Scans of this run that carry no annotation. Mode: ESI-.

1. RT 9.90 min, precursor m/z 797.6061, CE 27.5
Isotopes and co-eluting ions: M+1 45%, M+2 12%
- LARGE, 33-100%: 288.293
- MEDIUM, 8-33%: 241.218
- SMALL, 0-8%: 91.971 91.978 168.044 224.070 287.287 466.294 737.581

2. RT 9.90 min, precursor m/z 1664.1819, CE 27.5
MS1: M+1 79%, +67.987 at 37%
- LARGE, 33-100%: 281.249 305.249
- MEDIUM, 8-33%: 134.140 231.874 269.494 278.871 297.837 342.048 342.902 386.613 711.940 794.566 849.723 1169.638 1497.991 1553.474
- SMALL, 0-8%: 128.304 141.466

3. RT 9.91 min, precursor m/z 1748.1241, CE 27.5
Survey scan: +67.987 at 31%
- LARGE, 33-100%: 126.188 162.123 196.073 288.664 692.288 813.250 1733.459

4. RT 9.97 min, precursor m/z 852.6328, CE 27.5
- LARGE, 33-100%: 255.233 329.249
- MEDIUM, 8-33%: 78.960 91.975 168.044 283.265 285.259 301.218 303.233 480.311 792.613
- SMALL, 0-8%: 80.057 101.943 103.027 150.911 206.049 224.070 255.258 257.227 281.249 297.929 329.217 416.058 635.477 658.811

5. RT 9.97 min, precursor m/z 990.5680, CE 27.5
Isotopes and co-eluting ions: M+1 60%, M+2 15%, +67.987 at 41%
- LARGE, 33-100%: 91.974 112.987
- MEDIUM, 8-33%: 180.973 287.907
- SMALL, 0-8%: 172.972 292.831

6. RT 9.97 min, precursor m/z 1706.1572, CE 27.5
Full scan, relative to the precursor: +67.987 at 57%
- LARGE, 33-100%: 166.904 179.951 185.587 239.872 300.225 305.250 379.396 385.460 757.239 845.729 1531.446

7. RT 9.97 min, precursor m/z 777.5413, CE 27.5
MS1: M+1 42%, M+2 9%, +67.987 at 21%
- LARGE, 33-100%: 288.293
- MEDIUM, 8-33%: 91.973 91.979 241.217 253.219 438.262
- SMALL, 0-8%: 78.007 404.918 461.110 485.538 575.858

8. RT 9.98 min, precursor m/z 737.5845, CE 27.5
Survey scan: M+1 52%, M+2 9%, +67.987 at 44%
- LARGE, 33-100%: 288.293
- MEDIUM, 8-33%: 91.972 91.977 227.202 228.206 241.218
- SMALL, 0-8%: 99.062

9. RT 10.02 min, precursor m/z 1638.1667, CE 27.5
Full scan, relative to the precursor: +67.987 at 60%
- LARGE, 33-100%: 305.249
- MEDIUM, 8-33%: 115.000 132.175 156.249 162.992 230.852 281.249 286.829 460.857 479.685 1293.215

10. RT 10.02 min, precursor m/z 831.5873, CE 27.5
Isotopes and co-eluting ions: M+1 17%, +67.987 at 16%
- LARGE, 33-100%: 91.978 305.249 306.253 307.255
- MEDIUM, 8-33%: 68.001 255.232 256.236 279.233 282.253 771.565

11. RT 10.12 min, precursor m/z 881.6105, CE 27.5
- LARGE, 33-100%: 112.987 305.248
- MEDIUM, 8-33%: 84.001 91.973 91.978 281.248 306.252 307.266 308.267 331.263 332.267 499.825

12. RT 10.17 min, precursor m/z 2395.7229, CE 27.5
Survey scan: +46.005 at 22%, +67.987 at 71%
- LARGE, 33-100%: 255.235 305.249 768.552
- MEDIUM, 8-33%: 277.219 305.282 306.253 480.311 769.561 1127.632 1324.485 2180.060
- SMALL, 0-8%: 281.606 382.451 463.299 716.324

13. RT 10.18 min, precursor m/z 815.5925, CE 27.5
- LARGE, 33-100%: 91.973 303.233 304.236 305.240
- MEDIUM, 8-33%: 220.228 237.082

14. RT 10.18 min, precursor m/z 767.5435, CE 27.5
- LARGE, 33-100%: 281.250 305.248 306.252
- MEDIUM, 8-33%: 56.959 91.972 91.978 110.009 113.121 183.024 282.253 469.673 472.659

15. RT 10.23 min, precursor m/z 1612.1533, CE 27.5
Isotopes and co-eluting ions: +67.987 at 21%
- LARGE, 33-100%: 305.249
- MEDIUM, 8-33%: 255.234 306.252 480.310 768.554 769.559
- SMALL, 0-8%: 168.044 224.071 256.236 277.218 283.265 305.211 305.284

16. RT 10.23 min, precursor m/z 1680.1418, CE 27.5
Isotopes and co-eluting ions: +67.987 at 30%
- LARGE, 33-100%: 255.234 305.249 456.107 622.101 710.756 909.758 1340.153
- MEDIUM, 8-33%: 199.521 261.905 263.762

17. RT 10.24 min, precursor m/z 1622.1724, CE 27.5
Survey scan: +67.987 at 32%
- LARGE, 33-100%: 303.233 305.249 778.583
- MEDIUM, 8-33%: 158.900 168.560 209.167 255.233 380.519 455.319 479.502 732.472 768.555 794.566
- SMALL, 0-8%: 114.370 144.937 145.432

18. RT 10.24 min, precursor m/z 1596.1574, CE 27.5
- LARGE, 33-100%: 303.234 305.249 752.568 768.554
- MEDIUM, 8-33%: 131.321 147.404 151.608 157.266 190.472 209.529 255.233 298.923 311.949 424.897 442.540 466.323 467.346 629.922 1405.922

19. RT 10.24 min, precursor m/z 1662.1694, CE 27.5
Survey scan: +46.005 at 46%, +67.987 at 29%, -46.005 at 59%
- LARGE, 33-100%: 255.233 283.267 305.248 327.233 768.554 818.575
- MEDIUM, 8-33%: 283.238 480.309 508.341 1358.593
- SMALL, 0-8%: 125.536 159.713 199.887 227.190 292.888 304.691 418.952

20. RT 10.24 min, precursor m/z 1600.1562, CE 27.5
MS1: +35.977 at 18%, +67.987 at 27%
- LARGE, 33-100%: 255.233 279.234 305.249
- MEDIUM, 8-33%: 269.249 376.385 401.032 666.713 756.554 768.556
- SMALL, 0-8%: 127.989

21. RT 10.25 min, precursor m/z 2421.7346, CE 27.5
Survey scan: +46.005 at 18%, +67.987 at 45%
- LARGE, 33-100%: 255.233 305.249
- MEDIUM, 8-33%: 281.250 331.265 480.312 768.553 794.577 795.571
- SMALL, 0-8%: 188.842 194.383 327.066 410.341 413.184

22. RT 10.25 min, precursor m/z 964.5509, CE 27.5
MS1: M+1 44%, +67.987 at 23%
- LARGE, 33-100%: 91.974 112.987
- MEDIUM, 8-33%: 734.268 753.004
- SMALL, 0-8%: 68.889 540.272

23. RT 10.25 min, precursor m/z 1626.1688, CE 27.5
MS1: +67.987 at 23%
- LARGE, 33-100%: 279.233 305.248 437.986 576.204
- MEDIUM, 8-33%: 115.084 131.504 139.708 151.482 163.924 278.642

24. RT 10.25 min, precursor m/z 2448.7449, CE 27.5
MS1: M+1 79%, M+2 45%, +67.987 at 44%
- LARGE, 33-100%: 305.249
- MEDIUM, 8-33%: 243.992 255.233 255.324 283.264 306.251 327.234 366.759 495.897 571.715 769.557 1695.070 2042.600
- SMALL, 0-8%: 174.549 255.596 261.930

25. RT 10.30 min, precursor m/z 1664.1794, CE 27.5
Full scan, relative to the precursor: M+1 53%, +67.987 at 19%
- LARGE, 33-100%: 305.249 327.233
- MEDIUM, 8-33%: 255.234 281.249 283.268 284.268 306.252 328.235 480.311 508.339 768.555 769.560 794.572 818.571 819.574 820.577
- SMALL, 0-8%: 146.363 155.134 167.539 168.045 168.151 224.069 229.198 256.237 283.239 331.265 481.306 509.343 557.318 616.958 770.577

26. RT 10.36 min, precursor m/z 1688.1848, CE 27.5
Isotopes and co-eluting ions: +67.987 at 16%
- LARGE, 33-100%: 281.249 305.249 327.232 794.568
- MEDIUM, 8-33%: 283.242 283.269 305.281 508.341 818.570
- SMALL, 0-8%: 168.044 241.104 246.396 307.787 352.182 380.773 496.262 506.327 682.512

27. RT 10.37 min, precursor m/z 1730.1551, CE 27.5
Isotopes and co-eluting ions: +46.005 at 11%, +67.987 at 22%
- LARGE, 33-100%: 175.727 229.932 387.100 419.337 1203.272 1260.091

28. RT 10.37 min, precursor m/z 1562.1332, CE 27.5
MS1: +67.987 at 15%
- LARGE, 33-100%: 255.233 305.249
- MEDIUM, 8-33%: 255.258 346.668 480.311 708.464 716.581 718.547 768.552
- SMALL, 0-8%: 108.871 146.002 148.626 281.826

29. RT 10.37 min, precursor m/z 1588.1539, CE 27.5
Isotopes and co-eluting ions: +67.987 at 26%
- LARGE, 33-100%: 255.233 281.249 305.249
- MEDIUM, 8-33%: 142.815 185.652 246.817 256.237 282.252 306.252 427.519 718.543 768.553 795.565 1132.829 1191.684
- SMALL, 0-8%: 143.064 144.449 190.315

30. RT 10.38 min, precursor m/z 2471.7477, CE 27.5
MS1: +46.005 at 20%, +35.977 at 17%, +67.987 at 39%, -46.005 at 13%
- LARGE, 33-100%: 241.457 242.191 255.038 255.236 277.219 281.249 283.267 302.318 305.249 310.291 327.236 327.292 421.116 498.915 780.627 834.698 936.957 1545.853 2365.860
- MEDIUM, 8-33%: 174.970 183.294

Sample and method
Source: Mus musculus
MS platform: Thermo Q Exactive Orbitrap
Treatment: dimethyl fumarate
Medium: linoleic acid-enriched diet
Material: blood plasma
Sample: diet: LA; sample source: Plasma
Title: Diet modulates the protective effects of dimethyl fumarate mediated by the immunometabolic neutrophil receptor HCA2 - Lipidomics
